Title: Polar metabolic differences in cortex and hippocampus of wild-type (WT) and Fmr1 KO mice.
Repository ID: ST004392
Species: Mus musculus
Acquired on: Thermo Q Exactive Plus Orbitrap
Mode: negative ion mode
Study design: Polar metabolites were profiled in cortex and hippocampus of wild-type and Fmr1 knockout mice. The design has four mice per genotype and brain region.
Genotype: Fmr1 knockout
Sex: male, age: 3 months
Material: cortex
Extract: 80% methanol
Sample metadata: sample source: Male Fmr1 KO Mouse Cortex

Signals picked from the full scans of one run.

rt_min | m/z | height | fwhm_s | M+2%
9.69 | 261.934 | 3.0e4 | 16 | -
9.69 | 220.178 | 3.0e4 | 6 | -
9.71 | 136.948 | 1.0e5 | 27 | -
9.71 | 140.976 | 5.5e4 | 14 | -
9.71 | 107.049 | 5.3e4 | 7 | -
9.71 | 246.073 | 4.6e4 | 26 | -
9.71 | 382.136 | 4.1e4 | 18 | -
9.71 | 308.979 | 3.6e4 | 13 | -
9.71 | 426.819 | 3.4e4 | 10 | -
9.71 | 131.090 | 3.1e4 | 9 | -
9.72 | 457.889 | 3.0e5 | 14 | -
9.72 | 350.935 | 7.7e4 | 10 | -
9.72 | 479.870 | 3.9e4 | 19 | -
9.72 | 367.065 | 3.9e4 | 16 | -
9.72 | 629.897 | 3.5e4 | 12 | -
9.73 | 390.901 | 3.2e5 | 14 | -
9.73 | 448.912 | 1.5e5 | 11 | -
9.73 | 78.981 | 1.3e5 | 10 | -
9.73 | 78.965 | 1.3e5 | 7 | -
9.73 | 298.859 | 1.3e5 | 13 | -
9.73 | 261.038 | 9.0e4 | 19 | -
9.73 | 276.084 | 5.3e4 | 19 | -
9.73 | 127.050 | 4.9e4 | 11 | -
9.73 | 256.910 | 3.8e4 | 4 | -
9.73 | 241.030 | 3.6e4 | 14 | -
9.73 | 479.061 | 3.1e4 | 16 | -
9.73 | 428.847 | 3.0e4 | 23 | -
9.74 | 420.022 | 1.8e5 | 16 | 5
9.74 | 448.340 | 3.3e4 | 9 | -
9.76 | 198.917 | 2.2e5 | 20 | -
9.76 | 488.878 | 9.7e4 | 12 | -
9.76 | 152.926 | 8.5e4 | 29 | -
9.76 | 308.058 | 8.2e4 | 22 | -
9.76 | 514.825 | 8.0e4 | 11 | -
9.76 | 294.928 | 7.3e4 | 5 | -
9.76 | 169.097 | 6.4e4 | 45 | -
9.76 | 641.007 | 6.2e4 | 16 | -
9.76 | 319.037 | 5.8e4 | 9 | -
9.76 | 224.033 | 5.6e4 | 21 | -
9.76 | 264.952 | 5.5e4 | 13 | -
9.76 | 478.922 | 5.1e4 | 17 | -
9.76 | 175.946 | 4.7e4 | 7 | -
9.76 | 230.991 | 4.5e4 | 9 | -
9.76 | 330.871 | 3.9e4 | 16 | -
9.76 | 220.147 | 3.2e4 | 3 | -
9.76 | 359.015 | 3.1e4 | 7 | -
9.76 | 416.843 | 1.2e5 | 10 | -
9.76 | 314.893 | 4.1e4 | 15 | -
9.76 | 480.983 | 3.9e4 | 17 | -
9.78 | 357.000 | 2.2e5 | 44 | -
9.78 | 266.088 | 1.7e5 | 20 | -
9.78 | 231.135 | 1.0e5 | 18 | -
9.78 | 398.886 | 9.3e4 | 14 | -
9.78 | 232.902 | 6.0e4 | 23 | -
9.78 | 330.880 | 5.8e4 | 18 | -
9.78 | 141.091 | 5.5e4 | 14 | -
9.78 | 288.997 | 5.3e4 | 7 | -
9.78 | 176.859 | 4.8e4 | 13 | -
9.78 | 194.858 | 4.4e4 | 10 | -
9.78 | 276.886 | 4.4e4 | 4 | -
9.78 | 329.112 | 3.2e4 | 4 | -
9.79 | 380.945 | 4.5e4 | 14 | -
9.81 | 96.965 | 3.1e5 | 6 | -
9.81 | 118.950 | 1.3e5 | 26 | -
9.81 | 412.883 | 1.3e5 | 19 | -
9.81 | 195.950 | 1.1e5 | 14 | -
9.81 | 164.071 | 9.5e4 | 7 | -
9.81 | 412.870 | 8.8e4 | 20 | 34
9.81 | 241.012 | 7.1e4 | 26 | -
9.81 | 162.957 | 6.6e4 | 30 | -
9.81 | 586.855 | 6.0e4 | 9 | -
9.81 | 91.027 | 5.3e4 | 14 | -
9.81 | 381.084 | 4.9e4 | 16 | -
9.81 | 223.056 | 4.8e4 | 7 | -
9.81 | 221.155 | 3.4e4 | 4 | -
9.81 | 259.012 | 3.3e4 | 4 | -
9.81 | 283.192 | 3.0e4 | 9 | -
9.81 | 231.098 | 1.1e5 | 20 | -
9.81 | 634.746 | 7.1e4 | 11 | -
9.81 | 554.780 | 6.0e4 | 13 | -
9.81 | 397.890 | 3.0e4 | 17 | -
9.83 | 133.008 | 2.0e5 | 13 | -
9.83 | 96.999 | 1.3e5 | 7 | -
9.83 | 364.066 | 8.7e4 | 16 | -
9.83 | 103.002 | 6.8e4 | 23 | -
9.83 | 217.056 | 5.6e4 | 13 | -
9.83 | 165.018 | 5.6e4 | 6 | -
9.83 | 222.063 | 4.9e4 | 10 | -
9.83 | 556.787 | 4.0e4 | 3 | -
9.83 | 96.986 | 3.9e4 | 7 | -
9.83 | 449.153 | 3.6e4 | 14 | -
9.83 | 276.833 | 3.1e4 | 4 | -
9.83 | 103.039 | 3.1e4 | 7 | -
9.83 | 225.007 | 3.0e4 | 9 | -
9.84 | 436.828 | 1.4e5 | 17 | -
9.85 | 133.008 | 3.0e5 | 7 | -
9.85 | 610.801 | 1.9e5 | 13 | -
9.85 | 96.978 | 8.0e4 | 16 | -
9.85 | 133.002 | 6.9e4 | 10 | -
9.85 | 213.078 | 6.3e4 | 14 | -
9.85 | 97.149 | 4.6e4 | 16 | -
9.85 | 275.029 | 4.1e4 | 5 | -
9.85 | 392.904 | 4.1e4 | 21 | -
9.85 | 335.064 | 3.2e4 | 22 | -
9.85 | 227.165 | 2.9e4 | 4 | -
9.86 | 436.123 | 9.2e4 | 23 | -
9.86 | 543.031 | 3.9e4 | 20 | -
9.88 | 72.992 | 1.8e5 | 20 | -
9.88 | 129.038 | 4.8e4 | 11 | -
9.88 | 107.049 | 4.3e4 | 6 | -
9.88 | 201.113 | 3.5e4 | 9 | -
9.88 | 388.891 | 3.3e4 | 17 | -
9.88 | 327.060 | 3.2e4 | 16 | -
9.90 | 625.934 | 7.8e4 | 20 | -
9.90 | 210.007 | 6.0e4 | 20 | -
9.90 | 534.805 | 6.0e4 | 16 | -
9.90 | 387.118 | 5.8e4 | 18 | -
9.90 | 652.757 | 5.7e4 | 14 | -
9.90 | 270.252 | 4.0e4 | 4 | -
9.90 | 93.016 | 3.8e4 | 11 | -
9.90 | 510.861 | 3.7e4 | 11 | -
9.90 | 110.035 | 3.2e4 | 6 | -
9.90 | 254.937 | 3.1e4 | 13 | -
9.93 | 261.029 | 2.2e5 | 20 | -
9.93 | 349.022 | 1.7e5 | 16 | -
9.93 | 314.065 | 7.9e4 | 17 | -
9.93 | 334.063 | 7.7e4 | 27 | -
9.93 | 185.118 | 7.0e4 | 9 | -
9.93 | 474.813 | 5.3e4 | 27 | -
9.93 | 78.965 | 4.3e4 | 9 | -
9.93 | 346.987 | 3.8e4 | 16 | -
9.93 | 662.990 | 3.7e4 | 16 | -
9.93 | 173.117 | 3.6e4 | 6 | -
9.93 | 264.474 | 3.1e4 | 7 | -
9.93 | 274.026 | 2.2e5 | 13 | -
9.93 | 351.038 | 4.6e4 | 13 | -
9.95 | 133.008 | 3.0e5 | 9 | -
9.95 | 265.148 | 1.2e5 | 26 | -
9.95 | 132.963 | 9.6e4 | 11 | -
9.95 | 83.024 | 9.3e4 | 11 | -
9.95 | 133.022 | 7.9e4 | 14 | -
9.95 | 179.046 | 5.8e4 | 6 | -
9.95 | 260.125 | 3.3e4 | 14 | -
9.95 | 409.146 | 6.8e4 | 19 | -
9.95 | 308.992 | 6.7e4 | 9 | -
9.95 | 437.177 | 4.6e4 | 14 | -
9.95 | 603.966 | 3.6e4 | 17 | -
9.95 | 434.865 | 2.9e4 | 16 | -
9.97 | 237.980 | 1.2e5 | 9 | -
9.97 | 290.982 | 1.1e5 | 7 | -
9.97 | 312.978 | 9.2e4 | 9 | -
9.97 | 132.996 | 8.5e4 | 7 | -
9.97 | 423.162 | 8.5e4 | 14 | -
9.97 | 653.050 | 7.5e4 | 25 | -
9.97 | 117.007 | 6.0e4 | 14 | -
9.97 | 262.226 | 3.6e4 | 9 | -
9.97 | 395.130 | 3.0e4 | 14 | -
9.98 | 348.026 | 4.8e4 | 13 | -
9.98 | 505.950 | 3.4e4 | 16 | -
10.00 | 145.086 | 5.8e4 | 17 | -
10.00 | 326.188 | 5.6e4 | 23 | -
10.00 | 386.970 | 4.8e4 | 10 | -
10.00 | 500.972 | 4.0e4 | 13 | -
10.00 | 220.178 | 3.2e4 | 34 | -
10.00 | 387.010 | 9.8e4 | 12 | -
10.00 | 225.985 | 7.2e4 | 8 | -
10.00 | 326.022 | 6.8e4 | 14 | -
10.02 | 279.567 | 2.5e5 | 16 | -
10.02 | 297.153 | 1.2e5 | 23 | -
10.02 | 296.978 | 1.2e5 | 13 | -
10.02 | 179.047 | 1.1e5 | 7 | -
10.02 | 255.913 | 9.5e4 | 10 | -
10.02 | 394.847 | 9.4e4 | 9 | -
10.02 | 189.003 | 7.6e4 | 19 | -
10.02 | 483.106 | 6.1e4 | 20 | -
10.02 | 256.910 | 5.6e4 | 11 | -
10.02 | 146.081 | 5.4e4 | 56 | -
10.02 | 138.952 | 5.3e4 | 11 | -
10.02 | 124.039 | 4.4e4 | 13 | -
10.02 | 171.006 | 4.3e4 | 17 | -
10.02 | 315.958 | 3.8e4 | 11 | -
10.02 | 154.061 | 3.6e4 | 14 | -
10.02 | 253.998 | 3.4e4 | 17 | -
10.03 | 320.067 | 3.1e5 | 10 | -
10.03 | 311.169 | 2.8e5 | 23 | -
10.03 | 417.021 | 9.3e4 | 11 | -
10.03 | 435.055 | 5.8e4 | 13 | -
10.03 | 238.899 | 4.7e4 | 13 | -
10.05 | 325.184 | 3.0e5 | 19 | -
10.05 | 314.880 | 2.3e5 | 13 | -
10.05 | 129.091 | 1.8e5 | 105 | -
10.05 | 129.018 | 1.7e5 | 33 | -
10.05 | 96.959 | 1.6e5 | 17 | -
10.05 | 316.954 | 1.5e5 | 9 | -
10.05 | 339.200 | 1.2e5 | 23 | -
10.05 | 300.979 | 1.1e5 | 10 | -
10.05 | 337.078 | 1.1e5 | 17 | -
10.05 | 87.044 | 1.1e5 | 155 | -
10.05 | 296.870 | 9.7e4 | 12 | -
10.05 | 278.037 | 7.8e4 | 11 | -
